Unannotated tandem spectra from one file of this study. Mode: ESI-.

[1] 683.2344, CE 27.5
mz,intensity
59.013,9
71.013,6
85.028,3
88.987,2
89.023,4
101.023,3
108.020,5
109.028,55
113.023,2
123.044,2
161.024,2
191.055,2
277.052,2
291.066,2
336.100,2
461.160,2
475.140,3
479.171,3
521.184,5
683.234,100

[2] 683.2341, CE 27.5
mz,intensity
59.013,7
71.012,5
88.987,4
89.023,2
101.023,3
108.020,3
109.028,49
113.023,2
161.023,3
267.066,2
281.082,2
291.067,3
293.082,2
305.082,1
336.100,3
337.107,2
479.171,4
521.183,4
683.235,100

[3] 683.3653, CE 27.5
mz,intensity
59.013,47
71.013,11
73.028,4
85.028,7
87.008,5
89.023,5
101.023,12
113.023,5
157.086,5
161.044,6
171.102,33
191.055,4
235.082,9
237.149,3
253.093,5
293.211,11
325.255,4
341.109,10
343.265,4
359.260,5
369.244,9
387.254,32
388.258,4
405.266,24
406.268,4
423.270,5
623.344,100
624.349,18

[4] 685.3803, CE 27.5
mz,intensity
59.012,3
61.987,5
71.012,3
83.049,2
85.028,2
136.052,5
149.060,3
150.068,18
162.068,34
163.076,7
165.092,5
171.102,5
173.045,3
175.075,3
176.084,31
177.091,18
179.107,3
209.118,8
221.118,4
227.128,2
239.128,3
327.218,23
486.299,6
487.308,9
493.319,10
505.318,11
523.334,9
685.381,100

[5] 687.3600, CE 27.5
mz,intensity
73.028,19
83.049,7
85.028,4
93.033,50
99.008,6
99.044,7
111.044,19
137.023,15
143.034,3
155.034,10
173.045,100
174.048,4

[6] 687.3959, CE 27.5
mz,intensity
59.012,3
71.012,2
85.028,2
149.060,2
150.068,24
151.076,3
162.067,3
163.076,14
164.083,5
177.091,2
179.107,10
191.055,2
192.079,2
209.117,2
219.138,2
263.128,4
343.249,3
345.228,4
355.139,2
464.313,3
478.331,3
479.337,5
506.325,4
507.338,4
524.336,8
525.344,17
526.344,2
687.396,100

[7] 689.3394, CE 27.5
mz,intensity
59.012,7
61.987,5
71.013,48
73.028,4
78.958,9
83.049,5
89.023,4
93.033,5
101.023,5
109.065,5
152.995,4
163.112,7
165.128,4
171.102,32
173.044,6
181.123,4
201.112,18
207.102,21
209.118,100
210.121,5
211.133,4
215.129,3
225.113,29
227.128,10
235.082,4
253.093,12
461.204,4
689.337,7

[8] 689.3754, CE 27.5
mz,intensity
59.012,1
71.012,2
87.007,1
89.023,9
125.023,2
136.052,28
148.052,1
149.060,6
150.068,6
162.067,4
163.075,4
164.083,4
165.091,30
166.094,2
177.092,2
179.107,2
191.055,2
217.107,1
307.190,2
331.214,3
361.223,2
464.315,1
481.318,7
497.311,6
526.346,2
527.315,16
528.331,3
689.375,100

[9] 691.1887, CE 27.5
mz,intensity
85.028,15
87.008,6
93.033,17
109.029,3
111.044,4
127.039,4
173.045,9
191.056,100
192.059,4
227.071,8
255.103,4
691.188,42

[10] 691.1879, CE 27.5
mz,intensity
85.028,10
87.007,4
93.034,11
161.023,3
173.044,9
191.055,100
192.059,4
227.070,4
255.101,6
353.087,5
517.135,3
691.187,25

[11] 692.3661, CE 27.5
mz,intensity
61.987,100
423.328,21
424.330,4
449.306,5
467.317,78
468.320,15
629.370,11

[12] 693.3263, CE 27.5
mz,intensity
59.012,9
61.987,10
78.958,6
96.959,3
101.023,3
152.995,3
171.102,27
183.138,6
209.118,75
210.121,8
211.133,100
212.137,5
227.129,21
235.082,4
253.092,10
445.211,5
447.221,10
519.097,3
693.334,12

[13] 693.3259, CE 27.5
mz,intensity
59.012,7
61.987,9
71.012,5
78.958,4
80.964,3
96.959,3
101.024,3
152.996,3
171.102,12
183.137,5
209.118,68
210.122,3
211.133,100
212.138,4
227.129,16
235.083,5
253.092,9
447.225,15
693.322,23

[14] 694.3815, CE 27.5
mz,intensity
61.987,100
199.097,4
277.218,6
425.344,7
469.332,27
470.335,4
631.385,5

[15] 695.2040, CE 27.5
mz,intensity
85.028,5
191.055,100
192.059,4
353.087,10

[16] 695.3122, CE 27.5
mz,intensity
59.013,100
78.958,14
695.311,48

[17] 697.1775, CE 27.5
mz,intensity
59.013,100

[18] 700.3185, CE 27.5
mz,intensity
61.987,100

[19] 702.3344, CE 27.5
mz,intensity
61.987,100

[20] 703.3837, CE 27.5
mz,intensity
52.946,22
53.927,24
78.958,58
83.035,21
241.145,50
255.233,100
277.217,37

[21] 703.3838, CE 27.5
mz,intensity
78.958,49
207.103,14
209.117,28
218.854,10
237.262,10
241.144,75
255.233,100
259.060,11
277.218,32
479.027,10

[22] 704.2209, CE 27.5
mz,intensity
59.013,6
61.987,100

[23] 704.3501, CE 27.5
mz,intensity
61.987,100

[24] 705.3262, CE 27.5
mz,intensity
59.013,7
61.987,100
71.012,27
78.958,7
80.964,11
89.023,5
101.023,4
103.116,4
169.122,7
171.102,5
197.118,19
205.122,5
207.102,10
209.118,100
210.121,5
211.133,26
212.137,6
223.134,57
225.113,10
227.129,28
235.082,4
253.092,10
273.171,6
445.210,7
459.223,9
603.366,4
651.335,8
705.320,38

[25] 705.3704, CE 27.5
mz,intensity
59.013,12
61.987,76
71.013,13
78.958,5
89.023,4
101.023,3
163.111,4
169.122,5
171.101,3
197.118,100
198.121,7
207.101,8
209.117,8
211.134,23
225.112,10
227.129,5
235.082,3
253.093,6
273.171,5
433.206,12

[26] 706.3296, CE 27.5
mz,intensity
61.987,100
183.138,5
209.118,5
674.347,7

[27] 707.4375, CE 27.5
mz,intensity
59.013,5
71.013,3
183.138,7
211.133,100
212.137,6
235.082,4
253.093,9
277.217,92
278.221,9

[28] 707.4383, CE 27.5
mz,intensity
59.013,4
71.013,3
183.139,7
211.134,100
212.137,6
235.082,4
253.093,9
277.217,98
278.221,9

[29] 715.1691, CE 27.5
mz,intensity
59.013,5
71.012,4
81.033,2
83.049,4
87.007,3
89.023,4
93.033,10
101.023,2
109.028,2
111.044,13
135.044,9
137.024,4
155.034,7
161.024,10
179.033,3
199.041,8
217.052,4
269.048,14
309.079,6
355.084,28
356.087,2
373.094,19
374.099,2
391.105,4
535.126,12
536.129,3
553.139,10
715.169,100

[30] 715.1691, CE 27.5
mz,intensity
59.013,5
71.012,4
81.033,2
83.049,4
87.007,3
89.023,4
93.033,10
101.023,2
109.028,2
111.044,13
135.044,9
137.024,4
155.034,7
161.024,10
179.033,3
199.041,8
217.052,4
269.048,14
309.079,6
355.084,28
356.087,2
373.094,19
374.099,2
391.105,4
535.126,12
536.129,3
553.139,10
715.169,100

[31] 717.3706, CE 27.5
mz,intensity
59.012,4
61.987,47
71.013,3
83.049,5
89.023,3
101.023,4
165.127,3
183.139,7
209.118,100
210.121,7
211.133,100
212.137,6
227.129,15
235.081,5
253.093,9
271.154,6
447.223,6

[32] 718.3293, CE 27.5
mz,intensity
61.987,100

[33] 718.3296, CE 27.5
mz,intensity
61.987,100
209.118,12
273.171,11

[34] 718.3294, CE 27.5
mz,intensity
61.987,100

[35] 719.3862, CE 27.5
mz,intensity
59.013,12
61.987,100
71.012,4
169.123,5
183.139,6
197.118,76
198.121,4
209.118,5
211.134,70
227.129,5
253.093,7
273.171,10
433.209,7
447.223,4

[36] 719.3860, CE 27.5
mz,intensity
59.013,3
61.987,8
71.013,3
83.049,5
163.112,4
209.118,100
210.121,6
227.128,11
253.093,10
273.171,73
274.174,5

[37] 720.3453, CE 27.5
mz,intensity
61.987,100

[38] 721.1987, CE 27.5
mz,intensity
71.012,3
85.028,10
87.008,4
93.033,19
109.028,4
115.003,4
122.036,4
133.028,4
135.044,3
173.045,11
191.055,100
192.059,5
242.059,5
270.090,3
285.114,17
373.093,9
547.146,28
548.148,3
721.198,26

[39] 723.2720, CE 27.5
mz,intensity
58.005,4
59.013,60
71.013,49
72.992,4
85.028,8
89.023,57
101.023,20
113.023,19
119.034,24
143.034,8
147.044,100
148.048,5
149.044,4
161.044,10
179.056,39
191.055,19
233.067,5
327.109,69
328.113,4

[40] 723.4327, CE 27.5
mz,intensity
59.013,5
83.049,4
101.023,3
209.118,81
210.121,5
227.128,11
235.082,5
253.093,9
277.217,100
278.221,11

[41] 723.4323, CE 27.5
mz,intensity
59.013,3
83.049,4
209.118,100
210.121,6
227.128,17
253.093,8
277.217,56
278.221,7

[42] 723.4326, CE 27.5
mz,intensity
59.013,5
71.013,4
83.049,4
101.023,4
163.112,3
209.118,84
210.121,5
227.128,10
235.082,4
253.093,9
277.217,100
278.221,10

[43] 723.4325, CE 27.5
mz,intensity
59.013,4
71.013,3
83.049,4
163.112,4
209.118,100
210.121,7
227.128,11
235.082,4
253.093,9
277.217,83
278.221,9

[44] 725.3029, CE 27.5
mz,intensity
85.028,7
93.033,6
191.055,100
192.059,5
337.093,20

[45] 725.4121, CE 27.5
mz,intensity
57.033,3
59.013,7
71.013,7
89.023,4
101.023,5
125.096,4
152.995,3
167.107,3
171.102,4
185.118,100
186.121,5
209.118,34
210.121,10
227.129,11
228.132,8
253.093,8
277.217,47
278.220,17
279.232,13
707.374,3
725.411,80

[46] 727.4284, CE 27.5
mz,intensity
59.013,24
171.102,84
172.105,4
253.093,8
277.217,100
278.221,11

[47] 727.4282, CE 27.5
mz,intensity
59.013,16
171.102,100
172.105,5
253.093,6
277.217,52
278.221,6

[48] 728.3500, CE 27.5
mz,intensity
61.987,100

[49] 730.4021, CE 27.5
mz,intensity
61.987,100

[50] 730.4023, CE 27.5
mz,intensity
61.987,100

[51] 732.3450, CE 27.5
mz,intensity
61.987,100

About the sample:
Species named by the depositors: Kadsura longipedunculata
Mass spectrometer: Q Exactive
Project: Reference metabolome of Kadsura longipedunculata, several tissues, redundant spectra removed
